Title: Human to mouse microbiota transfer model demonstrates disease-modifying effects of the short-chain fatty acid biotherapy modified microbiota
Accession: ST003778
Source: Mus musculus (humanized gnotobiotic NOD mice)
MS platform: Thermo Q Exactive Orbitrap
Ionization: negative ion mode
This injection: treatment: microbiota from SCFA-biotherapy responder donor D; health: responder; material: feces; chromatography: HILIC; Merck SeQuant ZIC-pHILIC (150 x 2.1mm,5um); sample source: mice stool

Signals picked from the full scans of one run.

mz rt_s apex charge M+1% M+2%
403.1206 762 3.6e5 - - -
301.1281 762 2.9e5 - - -
297.1205 763 8.2e5 - - -
360.1604 763 7.6e5 - - -
293.1114 763 5.9e5 - - -
218.1032 763 5.2e5 - - -
365.1350 763 4.9e5 - - -
321.0657 763 3.2e5 - - -
361.0927 763 2.9e5 - - -
245.0430 764 1.4e6 - - -
288.0719 764 8.4e5 - - -
228.9565 764 5.1e5 - - -
225.0493 764 4.8e5 - - -
250.9395 764 3.9e5 - - -
387.1122 764 3.0e5 - - -
178.0719 765 1.9e6 1 11 -
234.0356 765 9.9e5 - - -
199.0282 765 7.7e5 - - -
299.0872 765 6.0e5 - - -
283.0932 765 6.0e5 - - -
413.1303 765 5.6e5 - - -
373.1247 765 5.1e5 - - -
440.8591 765 4.9e5 - - -
101.9889 765 3.6e5 - - -
381.1392 766 9.2e5 - - -
257.0779 766 6.6e5 - - -
152.0828 766 5.5e5 - - -
403.0869 766 4.1e5 - - -
213.0879 766 3.7e5 - - -
310.1030 766 3.3e5 - - -
286.1883 766 1.3e6 1 18 -
196.0725 766 1.2e6 - - -
371.0976 766 5.0e5 - - -
267.0252 766 3.3e5 - - -
194.0432 767 2.7e6 1 7 -
300.0072 767 5.9e5 - - -
122.0246 767 4.2e5 - - -
156.0778 767 3.1e5 - - -
246.9421 767 3.0e5 - - -
335.1469 767 3.0e5 - - -
334.8959 768 2.7e6 - - -
400.8673 768 1.6e6 - - -
272.9215 768 1.3e6 - - -
218.0546 768 6.4e5 - - -
154.0144 768 6.2e5 - - -
357.0761 768 5.4e5 - - -
343.1030 768 3.6e5 - - -
288.1214 769 9.7e5 - - -
406.0738 769 4.7e5 - - -
387.1517 769 3.1e5 - - -
224.0673 770 4.5e5 - - -
263.0968 770 4.4e5 - - -
368.0978 771 4.5e5 - - -
222.9148 772 5.8e5 - - -
246.0615 772 4.2e5 - - -
319.1151 772 3.7e5 - - -
232.0824 773 1.3e6 - - -
258.1821 774 1.4e6 1 16 -
162.0771 774 8.3e5 - - -
284.0753 774 7.6e5 - - -
325.0784 774 3.9e5 - - -
231.0871 775 1.3e6 - - -
281.0660 775 1.1e6 - - -
148.0767 775 7.5e5 - - -
259.0933 775 6.9e5 - - -
99.0450 775 6.9e5 - - -
269.0659 775 5.5e5 - - -
325.1150 775 4.6e5 1 36 -
307.0969 775 3.5e5 - - -
284.0444 776 2.5e6 - - -
253.0929 776 1.2e6 - - -
348.0816 776 1.2e6 - - -
126.9049 776 9.4e5 - - -
285.0612 776 4.5e5 - - -
370.0625 776 3.7e5 - - -
269.0480 776 3.2e5 - - -
190.0720 776 1.6e6 - - -
129.0192 776 1.6e6 - - -
267.0722 776 9.7e5 - - -
302.0874 776 4.9e5 - - -
221.0452 776 3.6e5 - - -
158.1185 777 2.4e6 1 10 -
183.0274 777 9.1e5 - - -
139.0375 777 4.9e5 - - -
289.0696 777 4.0e5 - - -
410.0652 777 3.7e5 - - -
347.0962 777 3.6e5 - - -
198.1110 777 3.3e5 - - -
304.1031 778 1.8e6 - - -
267.0965 778 3.8e5 - - -
189.0028 778 3.5e5 - - -
167.0209 779 2.0e6 - - -
326.0827 779 9.1e5 - - -
113.0355 779 8.7e5 - - -
327.1022 779 6.0e5 - - -
354.1427 779 5.5e5 - - -
144.1028 779 3.7e5 - - -
238.0928 779 3.2e5 - - -
197.0453 780 2.7e6 - - -
362.1830 780 2.3e6 1 23 -
185.0123 780 1.8e6 - - -
89.0242 780 5.1e5 - - -
180.0599 780 4.7e5 - - -
539.1034 780 4.6e5 - - -
273.1210 780 4.6e5 - - -
94.9805 781 1.9e6 - - -
384.1649 781 6.1e5 - - -
231.0984 781 5.3e5 - - -
203.0519 781 4.3e5 - - -
212.0757 781 4.1e5 - - -
241.0350 781 3.5e5 - - -
151.0400 781 3.0e5 - - -
343.0309 782 1.8e6 1 13 -
308.0126 782 1.2e6 - - -
365.0125 782 5.6e5 - - -
328.1332 782 4.7e5 - - -
511.0845 782 4.7e5 - - -
202.0829 782 4.6e5 - - -
413.9767 782 3.1e5 - - -
102.9897 782 2.9e5 - - -
282.1092 783 2.5e6 1 12 -
242.0410 783 2.2e6 - - -
202.0720 783 2.0e6 - - -
132.0665 783 8.9e5 - - -
545.1712 783 7.1e5 - - -
187.0225 783 5.2e5 - - -
167.9970 783 4.7e5 - - -
348.0051 783 4.5e5 - - -
159.0773 783 3.5e5 - - -
318.0673 784 3.6e5 - - -
206.1033 784 3.2e5 - - -
189.0402 784 2.9e5 - - -
213.0073 785 5.4e5 - - -
232.0934 785 4.8e5 - - -
280.1038 785 1.8e6 - - -
145.0617 785 9.7e5 - - -
190.0936 785 9.7e5 - - -
296.0869 785 8.4e5 - - -
242.0666 785 7.2e5 - - -
258.1087 785 5.1e5 - - -
229.1303 785 4.8e5 - - -
151.0611 785 4.6e5 - - -
369.0821 785 3.9e5 - - -
330.1308 785 3.2e5 - - -
245.1140 786 1.8e6 - - -
204.0514 786 5.0e5 - - -
286.0800 786 3.4e5 - - -
274.1046 787 3.0e6 1 13 -
287.0768 787 2.6e6 1 13 -
405.0705 787 2.6e6 - - -
429.1499 787 5.7e5 - - -
220.0610 787 3.7e5 - - -
230.0906 787 3.1e5 - - -
411.0580 788 1.7e6 - - -
216.0512 788 1.4e6 - - -
201.0402 788 1.3e6 - - -
312.0947 789 1.2e6 1 18 -
214.0719 789 8.3e5 - - -
164.0388 790 9.5e5 - - -
433.0397 790 5.6e5 - - -
198.0504 790 3.5e5 - - -
184.0375 791 3.0e5 - - -
94.9805 792 2.0e6 - - -
403.1027 793 4.8e5 - - -
289.0921 793 3.9e5 - - -
94.9805 795 1.9e6 - - -
256.0938 795 8.6e5 - - -
677.2134 795 7.6e5 - - -
229.0353 795 5.7e5 - - -
285.1091 795 5.3e5 - - -
386.1302 795 3.3e5 - - -
173.0930 796 1.7e6 1 12 -
244.0460 796 1.3e6 - - -
318.1306 796 6.7e5 - - -
256.0593 796 5.6e5 - - -
279.0720 796 3.1e5 - - -
234.0615 796 3.5e5 - - -
161.0566 796 3.1e5 - - -
196.0597 797 6.3e5 - - -
165.0550 797 5.2e5 - - -
377.1087 797 5.2e5 - - -
372.2235 797 2.9e5 - - -
156.9430 798 9.9e5 - - -
203.0672 799 1.9e6 - - -
335.1225 799 6.9e5 - - -
428.1419 799 3.4e5 - - -
174.0770 800 1.7e6 1 11 -
189.0767 800 1.4e6 - - -
195.0755 800 4.2e5 - - -
244.1665 800 3.6e5 - - -
244.0937 800 2.9e5 - - -
201.1243 801 1.5e6 - - -
251.0561 801 1.2e6 1 19 -
221.0125 801 4.5e5 - - -
294.0842 802 8.3e5 - - -
462.2372 802 7.2e5 1 34 -
330.0812 802 4.5e5 - - -
295.1035 803 1.8e6 - - -
247.0822 803 1.5e6 - - -
368.0444 803 4.6e5 - - -
